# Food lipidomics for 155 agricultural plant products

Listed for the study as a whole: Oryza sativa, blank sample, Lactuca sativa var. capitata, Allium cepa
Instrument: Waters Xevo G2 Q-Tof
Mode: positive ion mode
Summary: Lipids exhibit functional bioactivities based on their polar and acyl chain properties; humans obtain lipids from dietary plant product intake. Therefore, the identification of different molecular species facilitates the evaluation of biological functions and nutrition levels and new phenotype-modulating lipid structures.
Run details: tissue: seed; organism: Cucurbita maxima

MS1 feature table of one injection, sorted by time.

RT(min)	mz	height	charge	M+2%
10.98	901.842	4.5e2	-	-
10.98	421.325	4.2e2	-	-
10.98	1159.042	3.0e2	-	-
10.98	400.348	2.8e2	-	-
10.98	413.259	2.7e2	-	-
10.98	958.872	2.2e2	-	-
10.99	392.287	1.9e3	-	-
10.99	517.300	1.1e3	1	-
10.99	1129.002	8.7e2	-	-
10.99	906.848	8.3e2	-	-
10.99	1056.935	6.9e2	-	-
10.99	714.518	6.7e2	-	-
10.99	933.854	4.1e2	-	-
10.99	1092.012	3.6e2	-	-
11.01	808.743	7.4e2	-	-
11.01	311.159	5.9e2	-	-
11.01	810.776	5.5e2	-	-
11.01	864.781	5.4e2	-	-
11.01	715.502	4.4e2	-	-
11.02	796.735	1.1e3	-	-
11.02	996.828	6.9e2	-	-
11.02	237.168	6.9e2	-	-
11.02	1131.020	5.8e2	-	-
11.02	692.522	5.3e2	-	-
11.02	156.110	3.2e2	-	-
11.03	823.758	6.3e2	-	-
11.03	164.957	3.6e2	-	-
11.05	228.197	1.8e3	-	-
11.05	996.846	1.8e3	-	-
11.05	1184.061	9.1e2	-	-
11.05	714.508	8.1e2	-	-
11.05	710.471	5.8e2	-	-
11.05	179.068	5.2e2	-	-
11.05	107.068	4.8e2	-	-
11.05	413.266	4.7e2	-	-
11.05	783.720	4.4e2	-	-
11.05	795.737	3.7e2	-	-
11.05	372.320	2.2e2	-	-
11.06	149.022	1.2e3	-	-
11.06	941.839	7.9e2	-	-
11.06	199.170	6.4e2	-	-
11.06	796.722	6.3e2	-	-
11.06	217.107	2.9e2	-	-
11.06	865.528	2.2e2	-	-
11.06	327.004	2.0e2	-	-
11.08	1042.944	1.1e3	1	-
11.08	851.790	8.6e2	1	-
11.08	520.313	7.0e2	-	-
11.08	692.510	6.8e2	-	-
11.08	768.723	6.3e2	-	-
11.08	825.784	5.3e2	-	-
11.08	837.776	5.0e2	-	-
11.08	111.091	4.3e2	-	-
11.08	695.465	4.2e2	-	-
11.08	309.225	4.0e2	-	-
11.08	935.890	3.2e2	-	-
11.08	116.105	3.0e2	-	-
11.08	156.134	2.5e2	-	-
11.10	392.294	2.2e3	-	-
11.10	1005.881	1.8e3	-	-
11.10	1021.846	8.3e2	-	-
11.10	1185.062	5.9e2	-	-
11.10	939.881	4.8e2	-	-
11.10	1044.964	3.5e2	-	-
11.10	235.179	3.0e2	-	-
11.13	1041.959	1.6e3	-	-
11.13	688.485	1.3e3	-	-
11.13	449.338	1.1e3	-	-
11.13	794.694	7.3e2	-	-
11.13	877.781	6.9e2	-	-
11.13	1006.870	6.3e2	-	-
11.13	957.823	3.1e2	-	-
11.15	983.838	2.6e3	1	-
11.15	849.775	2.3e3	-	-
11.15	1128.028	1.9e3	-	-
11.15	906.826	1.3e3	-	-
11.15	850.789	1.3e3	1	-
11.15	1006.935	1.2e3	-	-
11.15	958.869	5.4e2	-	-
11.15	716.533	5.2e2	-	-
11.15	444.408	4.8e2	-	-
11.15	932.866	4.3e2	-	-
11.15	865.797	4.2e2	-	-
11.15	806.716	3.0e2	-	-
11.16	1078.998	9.1e2	-	-
11.16	836.774	6.4e2	-	-
11.16	167.033	4.8e2	-	-
11.16	311.165	2.4e2	-	-
11.18	427.376	1.8e3	-	-
11.18	984.837	1.5e3	-	-
11.18	171.148	1.3e3	-	-
11.18	978.919	7.1e2	-	-
11.18	485.426	5.4e2	-	-
11.18	834.748	5.0e2	-	-
11.18	809.719	4.5e2	-	-
11.18	691.501	4.4e2	-	-
11.20	976.945	1.1e3	-	-
11.20	1033.973	4.6e2	-	-
11.21	163.133	5.7e2	-	-
11.21	237.167	5.6e2	-	-
11.21	1184.080	4.1e2	-	-
11.21	520.300	3.7e2	-	-
11.21	811.761	3.0e2	-	-
11.23	399.345	1.1e3	-	-
11.23	796.752	6.3e2	-	-
11.23	820.752	4.1e2	-	-
11.23	182.190	4.1e2	-	-
11.23	835.756	3.7e2	-	-
11.23	117.090	3.2e2	-	-
11.23	177.053	3.2e2	-	-
11.23	789.651	2.2e2	-	-
11.24	1045.959	9.6e2	-	-
11.24	824.755	8.2e2	-	-
11.24	797.725	7.6e2	-	-
11.24	825.752	7.5e2	-	-
11.24	193.144	5.9e2	-	-
11.24	810.773	4.8e2	-	-
11.24	692.531	4.3e2	-	-
11.24	838.795	3.8e2	-	-
11.24	711.466	3.7e2	-	-
11.25	444.401	6.7e2	-	-
11.25	796.714	3.7e2	-	-
11.25	130.158	3.6e2	-	-
11.25	199.166	3.5e2	-	-
11.25	691.534	2.7e2	-	-
11.27	151.096	8.5e2	-	-
11.27	989.066	7.0e2	-	-
11.27	691.521	5.2e2	-	-
11.27	820.732	4.9e2	1	-
11.27	1062.964	4.2e2	-	-
11.27	384.346	4.1e2	-	-
11.27	1073.010	3.1e2	-	-
11.27	450.358	2.7e2	-	-
11.27	235.183	2.4e2	-	-
11.28	1027.934	2.2e3	-	-
11.28	822.738	8.1e2	-	-
11.28	338.340	6.7e2	-	-
11.28	111.089	6.2e2	-	-
11.28	1060.959	5.0e2	-	-
11.28	156.116	2.9e2	-	-
11.28	863.784	2.3e2	-	-
11.29	688.499	1.0e3	-	-
11.29	850.795	8.7e2	-	-
11.29	267.148	7.2e2	-	-
11.29	849.754	6.8e2	-	-
11.29	951.909	6.2e2	-	-
11.29	231.158	5.0e2	-	-
11.29	311.163	3.3e2	-	-
11.30	251.182	1.7e3	-	-
11.30	992.924	1.7e3	-	-
11.30	714.503	9.5e2	-	-
11.30	1040.932	5.5e2	-	-
11.30	1018.968	5.3e2	-	-
11.30	1073.985	4.3e2	-	-
11.30	794.706	3.5e2	-	-
11.30	809.741	3.5e2	-	-
11.31	896.767	1.7e3	-	-
11.31	873.768	1.7e3	-	-
11.31	848.774	1.2e3	-	-
11.31	1058.976	1.2e3	1	-
11.31	932.859	6.5e2	-	-
11.31	193.140	5.7e2	-	-
11.31	1046.950	5.2e2	-	-
11.31	769.697	4.8e2	-	-
11.31	934.862	4.4e2	-	-
11.31	1077.966	4.2e2	-	-
11.32	989.801	1.4e3	-	-
11.32	875.774	1.3e3	-	-
11.32	796.734	8.1e2	-	-
11.32	1107.014	7.1e2	-	-
11.32	130.048	6.6e2	-	-
11.32	1119.009	6.5e2	-	-
11.32	835.751	2.6e2	-	-
11.33	235.178	4.3e2	-	-
11.33	946.881	3.1e2	-	-
11.33	116.110	2.4e2	-	-
11.33	252.192	2.0e2	-	-
11.34	1104.997	1.3e3	-	-
11.34	850.775	9.4e2	1	-
11.34	977.916	8.8e2	-	-
11.34	449.342	5.4e2	-	-
11.34	976.955	5.3e2	-	-
11.34	128.108	4.1e2	-	-
11.34	880.822	3.2e2	-	-
11.34	156.107	2.9e2	-	-
11.34	1063.969	2.8e2	-	-
11.36	900.807	1.4e3	-	-
11.36	904.842	6.8e2	-	-
11.36	782.726	4.9e2	-	-
11.36	117.094	3.4e2	-	-
11.37	420.322	1.0e3	-	-
11.37	902.826	8.9e2	-	-
11.37	1058.958	8.6e2	-	-
11.37	849.768	6.8e2	-	-
11.37	689.494	6.3e2	-	-
11.37	199.175	4.8e2	-	-
11.37	107.069	3.1e2	-	-
11.38	188.958	1.7e3	-	-
11.38	519.292	9.1e2	-	-
11.38	794.726	8.3e2	-	-
